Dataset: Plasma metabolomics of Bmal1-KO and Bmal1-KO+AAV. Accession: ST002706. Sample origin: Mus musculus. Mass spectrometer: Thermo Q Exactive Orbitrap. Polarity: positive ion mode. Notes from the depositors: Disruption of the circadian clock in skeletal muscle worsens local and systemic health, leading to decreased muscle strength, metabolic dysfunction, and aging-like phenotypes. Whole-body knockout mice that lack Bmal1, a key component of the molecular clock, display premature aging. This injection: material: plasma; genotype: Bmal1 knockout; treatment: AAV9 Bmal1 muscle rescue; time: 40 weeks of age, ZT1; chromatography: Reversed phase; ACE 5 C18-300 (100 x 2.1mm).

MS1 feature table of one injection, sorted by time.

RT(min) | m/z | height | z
11.17 | 231.158 | 3.7e5 | 1
11.17 | 167.143 | 1.1e5 | 1
11.17 | 213.148 | 2.0e5 | 1
11.17 | 100.011 | 1.1e5 | -
11.20 | 235.130 | 1.1e5 | -
11.23 | 264.158 | 1.0e5 | 1
11.24 | 261.109 | 3.0e5 | 1
11.24 | 81.521 | 2.9e5 | -
11.24 | 239.127 | 1.5e5 | -
11.24 | 163.075 | 1.3e5 | -
11.24 | 295.226 | 1.2e5 | 1
11.25 | 331.247 | 5.7e5 | 1
11.25 | 313.236 | 1.3e5 | -
11.25 | 353.229 | 1.2e5 | 1
11.26 | 243.158 | 1.3e5 | 1
11.27 | 181.158 | 1.2e5 | 1
11.27 | 185.153 | 7.0e5 | 1
11.27 | 155.143 | 1.6e5 | 1
11.28 | 81.521 | 2.8e5 | -
11.28 | 207.135 | 1.9e5 | 1
11.28 | 327.140 | 1.7e5 | 1
11.28 | 192.138 | 4.9e5 | 1
11.29 | 195.174 | 1.7e5 | 1
11.29 | 235.168 | 1.7e5 | 1
11.29 | 177.163 | 1.2e5 | 1
11.30 | 231.137 | 1.6e5 | 1
11.31 | 101.071 | 1.1e5 | -
11.31 | 181.085 | 4.0e5 | 1
11.32 | 274.183 | 1.7e5 | 1
11.32 | 81.521 | 3.0e5 | -
11.32 | 253.081 | 1.7e5 | 1
11.32 | 209.091 | 1.3e5 | -
11.35 | 457.330 | 1.5e5 | 1
11.35 | 497.322 | 1.1e5 | 1
11.37 | 81.521 | 2.8e5 | -
11.37 | 134.045 | 1.5e5 | -
11.38 | 223.132 | 1.1e5 | -
11.38 | 185.190 | 9.9e4 | 1
11.39 | 203.200 | 1.9e5 | 1
11.39 | 272.185 | 1.8e5 | 1
11.39 | 94.546 | 1.5e5 | -
11.41 | 183.138 | 1.8e5 | 1
11.46 | 102.536 | 2.7e5 | -
11.47 | 228.159 | 3.4e5 | 1
11.48 | 201.184 | 2.9e5 | 1
11.48 | 237.146 | 2.2e5 | 1
11.49 | 134.045 | 1.4e5 | -
11.50 | 266.151 | 1.4e5 | -
11.50 | 228.195 | 9.1e5 | 1
11.50 | 250.177 | 7.2e5 | 1
11.50 | 81.521 | 2.9e5 | -
11.52 | 81.521 | 3.3e5 | -
11.53 | 228.231 | 5.1e5 | 1
11.53 | 252.158 | 1.6e5 | 1
11.53 | 376.201 | 1.0e5 | 1
11.54 | 536.333 | 2.0e5 | 1
11.54 | 104.107 | 2.0e5 | 1
11.55 | 95.044 | 1.7e5 | -
11.57 | 215.164 | 3.8e5 | -
11.57 | 239.163 | 2.6e5 | 1
11.57 | 197.153 | 1.7e5 | 1
11.57 | 225.196 | 1.5e5 | 1
11.57 | 261.145 | 1.1e5 | -
11.58 | 229.121 | 3.3e5 | 1
11.58 | 91.028 | 1.2e5 | -
11.58 | 553.248 | 1.9e5 | -
11.59 | 569.215 | 1.3e5 | -
11.59 | 154.033 | 7.6e5 | 2
11.59 | 304.094 | 3.4e5 | -
11.59 | 157.553 | 1.3e5 | -
11.59 | 531.267 | 1.0e5 | -
11.59 | 145.028 | 9.6e5 | -
11.59 | 143.547 | 4.2e5 | -
11.59 | 185.059 | 3.1e5 | -
11.59 | 145.529 | 1.7e5 | -
11.59 | 840.356 | 1.6e5 | 1
11.59 | 856.326 | 1.3e5 | -
11.59 | 878.310 | 1.1e5 | -
11.60 | 597.214 | 7.2e5 | 1
11.60 | 232.057 | 6.9e5 | -
11.60 | 207.054 | 5.0e5 | -
11.60 | 192.065 | 4.2e5 | -
11.60 | 148.076 | 3.6e5 | -
11.60 | 81.521 | 3.6e5 | -
11.60 | 333.583 | 2.7e5 | 2
11.60 | 253.142 | 2.5e5 | -
11.60 | 884.329 | 2.2e5 | 1
11.60 | 132.038 | 1.8e5 | -
11.60 | 79.054 | 1.7e5 | -
11.60 | 152.551 | 1.7e5 | -
11.60 | 818.368 | 1.3e5 | -
11.60 | 123.033 | 1.3e5 | -
11.60 | 361.613 | 1.3e5 | -
11.60 | 91.028 | 1.1e5 | -
11.60 | 205.572 | 1.0e5 | -
11.60 | 249.562 | 1.0e5 | -
11.60 | 190.085 | 7.0e5 | -
11.60 | 107.049 | 4.4e5 | -
11.60 | 149.023 | 4.0e5 | -
11.60 | 91.054 | 3.8e5 | -
